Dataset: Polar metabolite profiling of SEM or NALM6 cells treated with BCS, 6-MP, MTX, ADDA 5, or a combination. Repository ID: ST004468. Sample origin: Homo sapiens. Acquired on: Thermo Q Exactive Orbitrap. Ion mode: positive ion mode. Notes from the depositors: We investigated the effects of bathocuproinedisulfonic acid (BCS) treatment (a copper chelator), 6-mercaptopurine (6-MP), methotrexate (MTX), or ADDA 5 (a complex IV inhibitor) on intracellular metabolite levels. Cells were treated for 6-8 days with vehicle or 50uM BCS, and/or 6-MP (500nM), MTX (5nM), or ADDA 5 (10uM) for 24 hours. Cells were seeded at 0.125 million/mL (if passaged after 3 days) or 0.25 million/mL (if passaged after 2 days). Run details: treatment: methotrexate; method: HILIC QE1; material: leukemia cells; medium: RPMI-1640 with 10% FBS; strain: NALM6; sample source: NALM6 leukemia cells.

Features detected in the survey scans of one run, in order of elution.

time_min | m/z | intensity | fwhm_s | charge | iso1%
5.52 | 263.095 | 1.4e5 | 61 | - | -
5.52 | 181.060 | 1.1e5 | 35 | - | -
5.52 | 349.123 | 1.0e5 | 23 | - | -
5.52 | 102.051 | 8.1e4 | 21 | - | -
5.55 | 294.081 | 4.6e5 | 10 | - | -
5.55 | 410.073 | 3.7e5 | 21 | - | -
5.55 | 124.099 | 3.4e5 | 8 | - | -
5.55 | 410.101 | 2.9e5 | 23 | - | -
5.55 | 428.083 | 2.8e5 | 27 | - | -
5.55 | 215.066 | 2.4e5 | 21 | - | -
5.55 | 240.050 | 2.3e5 | 14 | - | -
5.55 | 143.045 | 1.2e5 | 18 | - | -
5.55 | 255.097 | 9.9e4 | 13 | - | -
5.55 | 252.047 | 9.3e4 | 16 | - | -
5.55 | 260.123 | 8.9e4 | 35 | - | -
5.55 | 389.118 | 8.5e4 | 21 | - | -
5.55 | 367.059 | 8.2e4 | 14 | - | -
5.57 | 275.073 | 1.2e5 | 40 | - | -
5.57 | 288.090 | 1.2e5 | 27 | - | -
5.57 | 274.074 | 1.2e5 | 22 | - | -
5.57 | 217.045 | 1.0e5 | 14 | - | -
5.57 | 126.087 | 9.8e4 | 14 | - | -
5.57 | 393.289 | 9.5e4 | 35 | - | -
5.57 | 221.084 | 9.4e4 | 22 | - | -
5.57 | 386.072 | 8.0e4 | 14 | - | -
5.60 | 192.050 | 4.6e5 | 19 | - | -
5.60 | 218.065 | 2.1e5 | 19 | - | -
5.60 | 223.100 | 1.9e5 | 50 | - | -
5.60 | 287.123 | 1.9e5 | 22 | - | -
5.60 | 279.058 | 1.0e5 | 19 | - | -
5.60 | 347.108 | 8.5e4 | 22 | - | -
5.60 | 213.048 | 8.3e4 | 13 | - | -
5.60 | 344.096 | 8.0e4 | 22 | - | -
5.60 | 380.118 | 8.0e4 | 16 | - | -
5.60 | 307.113 | 7.8e4 | 21 | - | -
5.60 | 139.086 | 7.3e4 | 13 | - | -
5.63 | 276.107 | 3.0e5 | 19 | - | -
5.63 | 185.055 | 1.3e5 | 19 | - | -
5.63 | 177.087 | 1.1e5 | 34 | - | -
5.63 | 385.087 | 7.4e4 | 31 | - | -
5.63 | 278.120 | 6.9e4 | 14 | - | -
5.65 | 366.065 | 2.1e5 | 10 | - | -
5.65 | 246.108 | 1.3e5 | 23 | - | -
5.65 | 150.076 | 1.1e5 | 15 | - | -
5.68 | 160.133 | 6.1e5 | 24 | - | -
5.68 | 146.044 | 4.2e5 | 13 | - | -
5.68 | 174.039 | 3.6e5 | 19 | - | -
5.68 | 388.048 | 2.2e5 | 18 | - | -
5.68 | 347.071 | 2.1e5 | 14 | - | -
5.68 | 134.117 | 1.9e5 | 19 | - | -
5.68 | 123.096 | 1.3e5 | 21 | - | -
5.68 | 180.050 | 1.3e5 | 11 | - | -
5.68 | 194.117 | 1.3e5 | 63 | - | -
5.68 | 349.087 | 1.3e5 | 10 | - | -
5.68 | 185.164 | 1.2e5 | 18 | - | -
5.68 | 433.038 | 1.0e5 | 13 | - | -
5.68 | 166.086 | 8.3e4 | 32 | - | -
5.68 | 214.179 | 8.3e4 | 21 | - | -
5.71 | 300.068 | 8.0e5 | 14 | 1 | 14
5.71 | 461.358 | 3.7e5 | 71 | - | -
5.71 | 102.091 | 1.3e5 | 71 | - | -
5.71 | 521.195 | 1.2e5 | 40 | - | -
5.71 | 452.245 | 1.2e5 | 64 | - | -
5.71 | 305.141 | 1.1e5 | 23 | - | -
5.71 | 170.044 | 1.0e5 | 32 | - | -
5.71 | 211.180 | 1.0e5 | 37 | - | -
5.71 | 193.158 | 9.7e4 | 14 | - | -
5.71 | 332.097 | 8.5e4 | 19 | - | -
5.71 | 374.362 | 8.4e4 | 21 | - | -
5.71 | 812.611 | 7.5e4 | 10 | - | -
5.71 | 257.112 | 6.8e4 | 34 | - | -
5.76 | 77.091 | 9.0e5 | 18 | - | -
5.76 | 72.081 | 4.0e5 | 21 | - | -
5.76 | 147.091 | 1.1e5 | 51 | - | -
5.76 | 420.318 | 8.8e4 | 24 | - | -
5.76 | 216.050 | 8.5e4 | 27 | - | -
5.76 | 290.268 | 7.0e4 | 16 | - | -
5.76 | 147.080 | 6.3e4 | 13 | - | -
5.76 | 396.161 | 6.3e4 | 16 | - | -
5.79 | 397.144 | 4.7e5 | 19 | - | -
5.79 | 240.108 | 4.6e5 | 27 | - | -
5.79 | 386.162 | 2.6e5 | 82 | 1 | 24
5.79 | 134.081 | 1.8e5 | 21 | - | -
5.79 | 804.941 | 1.6e5 | 31 | - | -
5.79 | 343.147 | 8.0e4 | 21 | - | -
5.79 | 135.055 | 7.0e4 | 14 | - | -
5.79 | 471.268 | 6.1e4 | 10 | - | -
5.82 | 241.154 | 9.1e5 | 23 | 1 | 14
5.82 | 124.082 | 7.1e5 | 11 | - | -
5.82 | 182.044 | 3.4e5 | 21 | - | -
5.82 | 336.139 | 2.5e5 | 23 | - | -
5.82 | 179.125 | 2.5e5 | 35 | - | -
5.82 | 139.074 | 1.1e5 | 18 | - | -
5.82 | 290.240 | 1.1e5 | 61 | - | -
5.82 | 85.076 | 9.6e4 | 11 | - | -
5.82 | 152.081 | 8.3e4 | 14 | - | -
5.82 | 723.511 | 7.7e4 | 11 | - | -
5.82 | 152.016 | 7.3e4 | 16 | - | -
5.84 | 316.042 | 8.5e4 | 16 | - | -
5.84 | 858.894 | 7.9e4 | 11 | - | -
5.84 | 76.039 | 6.8e4 | 13 | - | -
5.87 | 116.066 | 2.3e5 | 10 | - | -
5.87 | 120.060 | 1.3e5 | 13 | - | -
5.87 | 169.097 | 9.1e4 | 23 | - | -
5.90 | 393.149 | 5.2e5 | 14 | 1 | 15
5.90 | 173.164 | 1.1e5 | 11 | - | -
5.90 | 238.089 | 8.7e4 | 18 | - | -
5.90 | 288.118 | 8.2e4 | 13 | - | -
5.90 | 172.141 | 7.7e4 | 27 | - | -
5.90 | 312.125 | 6.3e4 | 13 | - | -
5.90 | 263.095 | 5.8e4 | 8 | - | -
5.92 | 166.072 | 6.0e5 | 21 | - | -
5.92 | 157.097 | 1.9e5 | 34 | - | -
5.92 | 199.038 | 7.6e4 | 24 | - | -
5.95 | 320.077 | 2.7e5 | 18 | - | -
5.95 | 408.970 | 1.8e5 | 31 | - | -
5.95 | 242.124 | 1.8e5 | 19 | - | -
5.95 | 158.092 | 1.1e5 | 14 | - | -
5.95 | 338.088 | 8.8e4 | 16 | - | -
5.95 | 150.026 | 8.5e4 | 14 | - | -
5.95 | 116.063 | 8.4e4 | 11 | - | -
5.95 | 319.081 | 7.8e4 | 10 | - | -
5.95 | 307.113 | 6.8e4 | 10 | - | -
5.98 | 206.077 | 1.4e5 | 18 | - | -
5.98 | 200.996 | 8.5e4 | 14 | - | -
5.98 | 457.289 | 5.8e4 | 10 | - | -
6.00 | 518.256 | 6.5e5 | 71 | 1 | 35
6.00 | 124.083 | 5.8e5 | 29 | - | -
6.00 | 721.505 | 4.9e5 | 87 | 1 | 54
6.00 | 435.219 | 4.6e5 | 77 | - | -
6.00 | 440.942 | 3.4e5 | 35 | - | -
6.00 | 503.229 | 2.0e5 | 31 | - | -
6.00 | 228.086 | 1.9e5 | 18 | - | -
6.00 | 180.086 | 1.9e5 | 10 | - | -
6.00 | 410.373 | 1.9e5 | 71 | - | -
6.00 | 247.109 | 1.2e5 | 13 | - | -
6.00 | 157.133 | 9.3e4 | 40 | - | -
6.00 | 348.064 | 7.5e4 | 8 | - | -
6.00 | 485.219 | 7.5e4 | 14 | - | -
6.03 | 165.050 | 8.4e5 | 24 | - | -
6.03 | 197.000 | 7.0e5 | 19 | - | -
6.03 | 181.028 | 5.9e5 | 29 | - | -
6.03 | 102.127 | 5.8e5 | 21 | - | -
6.03 | 295.053 | 5.0e5 | 37 | - | -
6.03 | 75.075 | 3.2e5 | 32 | - | -
6.03 | 121.081 | 2.9e5 | 29 | - | -
6.03 | 370.167 | 2.7e5 | 72 | - | -
6.03 | 199.001 | 2.4e5 | 23 | - | -
6.03 | 176.139 | 2.2e5 | 16 | - | -
6.03 | 183.061 | 2.2e5 | 19 | - | -
6.03 | 117.066 | 1.9e5 | 61 | - | -
6.03 | 199.998 | 1.8e5 | 11 | - | -
6.03 | 157.170 | 1.8e5 | 16 | - | -
6.03 | 140.001 | 1.4e5 | 23 | - | -
6.03 | 306.129 | 1.0e5 | 13 | - | -
6.03 | 173.201 | 8.7e4 | 19 | - | -
6.06 | 124.099 | 6.7e5 | 8 | - | -
6.06 | 85.028 | 4.8e5 | 16 | - | -
6.06 | 120.061 | 4.3e5 | 16 | - | -
6.06 | 230.186 | 3.1e5 | 8 | - | -
6.06 | 229.154 | 3.0e5 | 19 | - | -
6.06 | 116.067 | 2.9e5 | 11 | - | -
6.06 | 118.074 | 2.4e5 | 30 | - | -
6.06 | 116.074 | 2.4e5 | 21 | - | -
6.06 | 118.050 | 2.2e5 | 34 | - | -
6.06 | 196.108 | 1.4e5 | 10 | - | -
6.06 | 141.138 | 1.3e5 | 6 | - | -
6.06 | 151.086 | 9.4e4 | 31 | - | -
6.08 | 245.076 | 9.0e5 | 16 | - | -
6.08 | 286.103 | 7.0e5 | 10 | - | -
6.08 | 298.053 | 4.6e5 | 8 | - | -
6.08 | 433.107 | 4.2e5 | 19 | - | -
6.08 | 424.080 | 4.0e5 | 13 | - | -
6.08 | 380.090 | 3.6e5 | 19 | - | -
6.08 | 242.113 | 3.5e5 | 10 | - | -
6.08 | 116.066 | 3.4e5 | 26 | - | -
6.08 | 272.087 | 2.5e5 | 10 | - | -
6.08 | 121.062 | 2.2e5 | 24 | - | -
6.08 | 350.059 | 1.5e5 | 16 | - | -
6.08 | 267.097 | 1.3e5 | 13 | - | -
6.08 | 120.030 | 1.2e5 | 13 | - | -
6.08 | 409.084 | 1.1e5 | 14 | - | -
6.08 | 228.232 | 1.1e5 | 66 | - | -
6.08 | 116.037 | 1.0e5 | 18 | - | -
6.11 | 452.075 | 8.9e5 | 13 | - | -
6.11 | 361.123 | 8.3e5 | 13 | - | -
6.11 | 344.108 | 8.1e5 | 16 | - | -
6.11 | 347.108 | 7.4e5 | 14 | - | -
6.11 | 199.071 | 7.0e5 | 16 | - | -
6.11 | 277.102 | 6.8e5 | 18 | - | -
6.11 | 415.097 | 5.9e5 | 11 | - | -
6.11 | 328.077 | 5.6e5 | 14 | - | -
6.11 | 156.065 | 4.9e5 | 24 | - | -
6.11 | 403.079 | 4.9e5 | 14 | - | -
6.11 | 261.144 | 4.9e5 | 8 | - | -
6.11 | 228.050 | 4.6e5 | 18 | - | -
6.11 | 325.064 | 4.4e5 | 13 | - | -
6.11 | 391.134 | 4.3e5 | 6 | - | -
6.11 | 343.113 | 4.2e5 | 11 | - | -
6.11 | 124.063 | 4.1e5 | 14 | - | -
6.11 | 419.129 | 4.0e5 | 16 | - | -
6.11 | 317.097 | 4.0e5 | 19 | - | -
6.11 | 395.129 | 4.0e5 | 16 | - | -
6.11 | 241.081 | 3.8e5 | 29 | - | -
6.11 | 386.118 | 3.7e5 | 21 | - | -
6.11 | 187.107 | 3.6e5 | 14 | - | -
6.11 | 329.097 | 3.5e5 | 34 | - | -
6.11 | 161.092 | 3.4e5 | 38 | - | -
6.11 | 476.036 | 3.4e5 | 14 | - | -
6.11 | 396.085 | 3.3e5 | 19 | - | -
6.11 | 385.087 | 3.3e5 | 21 | - | -
6.11 | 375.102 | 3.1e5 | 21 | - | -
6.11 | 341.097 | 3.0e5 | 18 | - | -
6.11 | 438.123 | 3.0e5 | 18 | - | -
6.11 | 217.118 | 3.0e5 | 13 | - | -
6.11 | 181.060 | 2.9e5 | 21 | - | -
6.11 | 425.139 | 2.9e5 | 8 | - | -
6.11 | 302.098 | 2.8e5 | 18 | - | -
6.11 | 279.058 | 2.8e5 | 13 | - | -
6.11 | 143.045 | 2.7e5 | 14 | - | -
6.11 | 120.069 | 2.6e5 | 24 | - | -
6.11 | 389.118 | 2.3e5 | 30 | - | -
6.11 | 371.054 | 2.3e5 | 8 | - | -
6.11 | 482.085 | 2.3e5 | 11 | - | -
6.11 | 367.059 | 2.2e5 | 16 | - | -
6.11 | 404.129 | 2.1e5 | 16 | - | -
6.11 | 332.097 | 2.1e5 | 19 | - | -
6.11 | 474.063 | 2.1e5 | 10 | - | -
6.11 | 605.062 | 1.9e5 | 8 | - | -
6.11 | 190.107 | 1.9e5 | 63 | - | -
6.11 | 227.102 | 1.9e5 | 10 | - | -
6.11 | 248.112 | 1.9e5 | 13 | - | -
6.11 | 365.043 | 1.9e5 | 11 | - | -
6.11 | 356.108 | 1.8e5 | 14 | - | -
6.11 | 372.139 | 1.8e5 | 13 | - | -
6.11 | 255.060 | 1.8e5 | 21 | - | -
6.11 | 313.066 | 1.8e5 | 10 | - | -
6.11 | 524.042 | 1.8e5 | 13 | - | -
6.11 | 297.069 | 1.8e5 | 21 | - | -
6.11 | 258.108 | 1.7e5 | 35 | - | -
6.11 | 360.139 | 1.7e5 | 11 | - | -
6.11 | 328.063 | 1.7e5 | 13 | - | -
6.11 | 244.093 | 1.7e5 | 16 | - | -
6.11 | 451.101 | 1.6e5 | 11 | - | -
6.11 | 214.032 | 1.5e5 | 13 | - | -
6.11 | 373.123 | 1.4e5 | 13 | - | -
6.11 | 180.076 | 1.4e5 | 6 | - | -
6.11 | 297.107 | 1.4e5 | 10 | - | -
6.11 | 445.108 | 1.4e5 | 11 | - | -
6.11 | 197.055 | 1.1e5 | 6 | - | -
6.14 | 233.065 | 6.0e5 | 22 | - | -
6.16 | 228.061 | 5.1e5 | 16 | - | -
6.16 | 124.123 | 3.6e5 | 63 | - | -
6.16 | 183.040 | 1.3e5 | 13 | - | -
6.16 | 245.113 | 1.2e5 | 26 | - | -
6.19 | 127.050 | 9.3e5 | 18 | - | -
6.19 | 319.065 | 5.4e5 | 21 | - | -
6.19 | 690.014 | 4.7e5 | 13 | - | -
6.19 | 414.096 | 2.5e5 | 19 | - | -
6.19 | 177.065 | 2.3e5 | 45 | - | -
6.19 | 269.076 | 2.3e5 | 66 | - | -
6.19 | 640.035 | 2.1e5 | 14 | - | -
6.19 | 255.097 | 1.7e5 | 27 | - | -
6.19 | 345.129 | 1.2e5 | 21 | - | -
6.22 | 195.076 | 6.3e5 | 32 | - | -
6.22 | 169.060 | 4.9e5 | 18 | - | -
6.22 | 147.044 | 4.5e5 | 19 | - | -
6.22 | 176.091 | 4.5e5 | 24 | - | -
6.22 | 119.049 | 3.9e5 | 16 | - | -
6.22 | 165.065 | 3.1e5 | 40 | - | -
6.22 | 289.055 | 3.0e5 | 32 | - | -
6.22 | 379.106 | 2.9e5 | 18 | - | -
6.22 | 438.059 | 2.7e5 | 22 | - | -
6.22 | 186.039 | 2.6e5 | 16 | - | -
6.22 | 144.096 | 2.6e5 | 14 | - | -
6.22 | 272.076 | 2.5e5 | 30 | - | -
6.22 | 317.047 | 2.5e5 | 21 | - | -
6.22 | 399.102 | 2.3e5 | 51 | - | -
6.22 | 118.065 | 2.1e5 | 35 | - | -
6.22 | 401.118 | 1.9e5 | 14 | - | -
6.22 | 166.058 | 1.9e5 | 13 | - | -
6.22 | 539.999 | 1.9e5 | 10 | - | -
6.22 | 151.050 | 1.8e5 | 13 | - | -
6.22 | 378.102 | 1.5e5 | 18 | - | -
6.22 | 268.092 | 1.3e5 | 21 | - | -
6.24 | 124.082 | 8.5e5 | 10 | - | -
6.24 | 124.083 | 8.4e5 | 8 | - | -
6.24 | 215.054 | 4.7e5 | 24 | - | -
6.24 | 72.068 | 4.2e5 | 19 | - | -
6.24 | 279.070 | 3.9e5 | 21 | - | -
6.24 | 227.066 | 2.6e5 | 83 | - | -
6.24 | 142.095 | 2.5e5 | 16 | - | -
6.24 | 124.096 | 2.3e5 | 22 | - | -
6.24 | 443.075 | 1.7e5 | 13 | - | -
6.27 | 146.081 | 2.4e5 | 26 | - | -
6.27 | 299.086 | 1.9e5 | 66 | - | -
6.27 | 390.120 | 1.6e5 | 18 | - | -
6.27 | 107.060 | 1.4e5 | 10 | - | -
6.30 | 115.039 | 9.0e5 | 16 | - | -
6.30 | 174.076 | 8.6e5 | 38 | - | -
6.30 | 316.065 | 7.6e5 | 22 | - | -
6.30 | 123.044 | 6.9e5 | 16 | - | -
6.30 | 261.060 | 6.3e5 | 24 | - | -
6.30 | 211.071 | 5.9e5 | 19 | - | -
6.30 | 130.067 | 5.2e5 | 18 | - | -
6.30 | 206.102 | 5.1e5 | 32 | - | -
6.30 | 296.097 | 4.8e5 | 43 | - | -
6.30 | 156.074 | 4.7e5 | 18 | - | -
6.30 | 321.128 | 4.3e5 | 18 | - | -
6.30 | 175.071 | 4.2e5 | 37 | - | -
6.30 | 319.113 | 3.9e5 | 32 | - | -
6.30 | 127.076 | 3.5e5 | 19 | - | -
6.30 | 393.038 | 3.4e5 | 19 | - | -
6.30 | 403.097 | 3.1e5 | 46 | - | -
6.30 | 371.071 | 3.1e5 | 16 | - | -
6.30 | 417.075 | 2.4e5 | 37 | - | -
6.30 | 173.081 | 2.2e5 | 16 | - | -
6.30 | 273.107 | 2.2e5 | 64 | - | -
6.30 | 197.092 | 2.1e5 | 59 | - | -
6.30 | 431.075 | 2.0e5 | 22 | - | -
6.30 | 209.044 | 1.9e5 | 22 | - | -
6.30 | 311.086 | 1.8e5 | 48 | - | -
6.30 | 275.123 | 1.7e5 | 14 | - | -
6.30 | 137.034 | 1.7e5 | 14 | - | -
6.30 | 424.108 | 1.7e5 | 19 | - | -
6.30 | 302.086 | 1.7e5 | 32 | - | -
6.30 | 121.076 | 1.6e5 | 37 | - | -
6.30 | 170.044 | 1.6e5 | 34 | - | -
6.30 | 316.102 | 1.6e5 | 11 | - | -
6.30 | 188.091 | 1.5e5 | 19 | - | -
6.30 | 285.107 | 1.4e5 | 35 | - | -
6.30 | 369.092 | 1.4e5 | 24 | - | -
6.32 | 285.057 | 8.5e5 | 19 | - | -
6.32 | 173.092 | 8.5e5 | 21 | - | -
6.32 | 359.108 | 7.6e5 | 32 | - | -
6.32 | 184.108 | 7.4e5 | 62 | - | -
6.32 | 75.055 | 5.4e5 | 82 | - | -
6.32 | 236.076 | 4.5e5 | 27 | - | -
6.32 | 248.095 | 4.4e5 | 22 | - | -
6.32 | 227.054 | 4.1e5 | 18 | - | -
6.32 | 539.006 | 3.5e5 | 16 | - | -
6.32 | 197.044 | 3.1e5 | 26 | - | -
6.32 | 146.980 | 3.1e5 | 40 | - | -
6.32 | 318.118 | 3.0e5 | 22 | - | -
6.32 | 148.096 | 2.9e5 | 14 | - | -
6.32 | 200.055 | 2.8e5 | 27 | - | -
6.32 | 327.102 | 2.7e5 | 19 | - | -
6.32 | 215.102 | 2.6e5 | 45 | - | -
6.32 | 113.034 | 2.6e5 | 21 | - | -
6.32 | 233.113 | 2.5e5 | 53 | - | -
6.32 | 223.071 | 2.4e5 | 21 | - | -
6.32 | 362.107 | 2.3e5 | 85 | - | -
6.32 | 208.103 | 2.3e5 | 18 | - | -
6.32 | 162.039 | 2.2e5 | 24 | - | -
6.32 | 202.118 | 2.1e5 | 59 | - | -
6.32 | 316.113 | 2.1e5 | 35 | - | -
6.32 | 128.070 | 2.0e5 | 46 | - | -
6.32 | 143.034 | 2.0e5 | 34 | - | -
6.32 | 734.567 | 2.0e5 | 50 | - | -
6.32 | 445.977 | 1.9e5 | 18 | - | -
6.32 | 231.061 | 1.8e5 | 16 | - | -
6.32 | 113.023 | 1.8e5 | 16 | - | -
6.32 | 291.081 | 1.7e5 | 18 | - | -
6.32 | 148.086 | 1.6e5 | 18 | - | -
6.32 | 198.088 | 1.5e5 | 6 | - | -
6.32 | 232.128 | 1.5e5 | 14 | - | -
6.32 | 444.149 | 1.3e5 | 13 | - | -
6.38 | 142.049 | 8.1e5 | 63 | - | -
6.38 | 150.076 | 6.5e5 | 24 | - | -
6.38 | 291.118 | 4.6e5 | 50 | - | -
6.38 | 225.071 | 4.0e5 | 24 | - | -
6.38 | 221.113 | 3.9e5 | 59 | - | -
6.38 | 246.060 | 3.8e5 | 29 | - | -
6.38 | 455.072 | 3.6e5 | 24 | - | -
6.38 | 307.065 | 2.6e5 | 21 | - | -
6.38 | 246.096 | 2.6e5 | 43 | - | -
6.38 | 334.076 | 2.0e5 | 21 | - | -
6.38 | 308.133 | 1.9e5 | 11 | - | -
6.40 | 184.060 | 7.8e5 | 42 | - | -
6.40 | 153.065 | 7.3e5 | 19 | - | -
6.40 | 112.039 | 6.8e5 | 93 | - | -
6.40 | 144.982 | 6.3e5 | 40 | - | -
6.40 | 333.128 | 4.3e5 | 38 | - | -
6.40 | 168.065 | 3.1e5 | 72 | - | -
6.40 | 244.129 | 2.9e5 | 21 | - | -
6.40 | 288.071 | 2.7e5 | 32 | - | -
6.40 | 225.086 | 2.1e5 | 59 | - | -
6.40 | 203.061 | 1.9e5 | 21 | - | -
6.40 | 179.063 | 1.8e5 | 299 | - | -
6.40 | 260.095 | 1.7e5 | 24 | - | -
6.40 | 428.384 | 1.6e5 | 30 | - | -
6.40 | 352.087 | 1.6e5 | 22 | - | -
6.43 | 525.145 | 4.4e5 | 19 | - | -
6.43 | 236.013 | 4.0e5 | 24 | - | -
6.43 | 397.069 | 3.8e5 | 26 | - | -
6.43 | 385.128 | 2.3e5 | 14 | - | -
6.43 | 746.603 | 2.1e5 | 50 | - | -
6.43 | 304.102 | 2.0e5 | 64 | - | -
6.43 | 285.071 | 1.9e5 | 63 | - | -
6.43 | 810.598 | 1.8e5 | 46 | - | -
